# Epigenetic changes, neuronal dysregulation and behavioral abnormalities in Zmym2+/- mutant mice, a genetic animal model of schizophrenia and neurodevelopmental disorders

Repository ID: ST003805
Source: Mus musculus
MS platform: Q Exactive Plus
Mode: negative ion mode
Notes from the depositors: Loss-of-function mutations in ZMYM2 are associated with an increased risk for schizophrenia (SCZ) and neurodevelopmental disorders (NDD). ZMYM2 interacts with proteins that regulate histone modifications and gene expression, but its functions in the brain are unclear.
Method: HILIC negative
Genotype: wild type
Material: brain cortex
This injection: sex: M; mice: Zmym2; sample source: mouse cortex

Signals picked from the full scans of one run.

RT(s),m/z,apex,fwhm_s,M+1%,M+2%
241,183.018,1.1e5,35,-,-
241,333.050,8.1e5,4,11,-
242,124.999,1.4e6,18,-,-
242,123.992,1.2e6,9,5,-
242,72.009,3.5e5,3,-,-
242,93.046,1.9e5,2,-,-
242,263.058,1.1e5,19,-,-
242,124.007,9.6e5,2,-,-
242,199.073,7.2e5,4,8,-
242,272.087,2.0e5,6,-,-
242,161.994,1.9e5,7,-,-
242,134.046,1.5e5,4,-,-
242,230.040,1.4e5,10,-,-
243,231.060,1.2e6,5,-,-
243,173.009,9.7e5,14,6,-
243,154.062,5.6e5,7,7,-
243,186.039,5.2e5,7,-,-
243,155.992,2.7e5,7,-,-
243,122.976,2.1e5,8,-,-
243,95.997,2.0e5,11,-,-
243,127.999,2.0e5,2,-,-
243,280.104,1.5e5,6,-,-
243,162.041,1.3e5,7,-,-
243,174.059,1.1e5,20,-,-
243,73.029,3.2e5,1,-,-
243,94.981,6.3e5,7,-,-
244,146.966,7.7e5,10,-,-
244,189.013,5.3e5,6,4,-
244,93.046,2.5e5,2,-,-
244,127.999,2.0e5,1,-,-
244,98.025,1.3e5,3,-,-
244,173.057,6.6e5,4,-,-
244,137.036,3.2e5,5,10,-
244,142.999,2.1e5,12,-,-
244,73.030,2.9e5,1,-,-
244,123.992,1.1e6,2,-,-
244,334.126,2.5e5,6,-,-
244,179.056,2.5e5,8,-,-
244,127.999,1.5e5,4,-,-
245,76.970,7.4e5,7,-,-
245,124.007,8.4e5,4,-,-
245,253.021,2.4e5,18,-,-
245,132.030,1.6e5,6,-,-
245,122.976,2.0e5,2,-,-
245,211.002,2.0e5,5,-,-
246,73.030,3.1e5,4,-,-
246,127.051,1.8e5,6,-,-
246,321.064,1.7e5,4,12,-
246,94.981,6.1e5,9,-,-
247,168.963,1.1e6,18,-,-
247,122.976,1.8e5,3,-,-
247,144.030,1.6e5,6,-,-
247,136.937,1.2e5,16,-,-
247,149.046,1.4e5,6,-,-
248,117.019,3.4e5,2,-,-
248,97.988,5.1e5,1,4,-
248,106.023,2.8e5,4,-,-
249,97.988,5.2e5,1,4,-
249,378.105,1.2e5,4,-,-
249,189.997,2.6e5,4,-,-
249,128.035,1.6e5,4,-,-
249,72.993,1.5e5,5,-,-
249,106.981,1.3e5,3,-,-
249,239.115,2.0e5,5,14,-
249,383.115,1.6e5,6,21,-
250,469.101,3.6e5,13,20,-
250,230.115,1.9e5,5,-,-
250,248.003,6.7e5,5,-,-
250,98.025,2.3e5,6,-,-
250,187.982,6.1e5,5,8,-
250,101.024,4.4e5,3,-,-
250,349.039,1.1e5,4,22,-
251,483.117,1.7e5,11,-,-
251,134.000,1.7e5,38,-,-
252,123.992,1.2e6,2,-,-
252,143.992,2.3e5,13,-,-
252,169.963,1.2e5,18,-,-
252,450.094,6.1e5,17,-,-
252,97.988,4.7e5,2,-,-
252,321.045,3.5e5,6,-,-
252,99.009,2.8e5,14,-,-
252,266.088,2.0e5,4,-,-
252,95.997,1.8e5,15,-,-
253,135.024,4.3e5,2,-,-
253,123.992,1.2e6,10,-,-
253,128.035,1.4e5,4,-,-
253,174.041,6.6e5,4,-,-
253,127.051,1.2e5,2,-,-
253,117.019,7.5e5,4,-,-
254,135.035,6.4e5,6,-,-
254,124.007,3.4e5,3,-,-
254,135.034,3.2e5,2,-,-
254,72.993,2.3e5,2,-,-
254,135.045,1.3e5,4,-,-
254,201.997,1.7e5,7,-,-
255,87.009,1.0e6,4,-,-
255,71.014,9.2e5,4,-,-
255,181.051,8.9e5,6,-,-
255,72.993,3.4e5,2,-,-
255,76.970,5.5e5,2,-,-
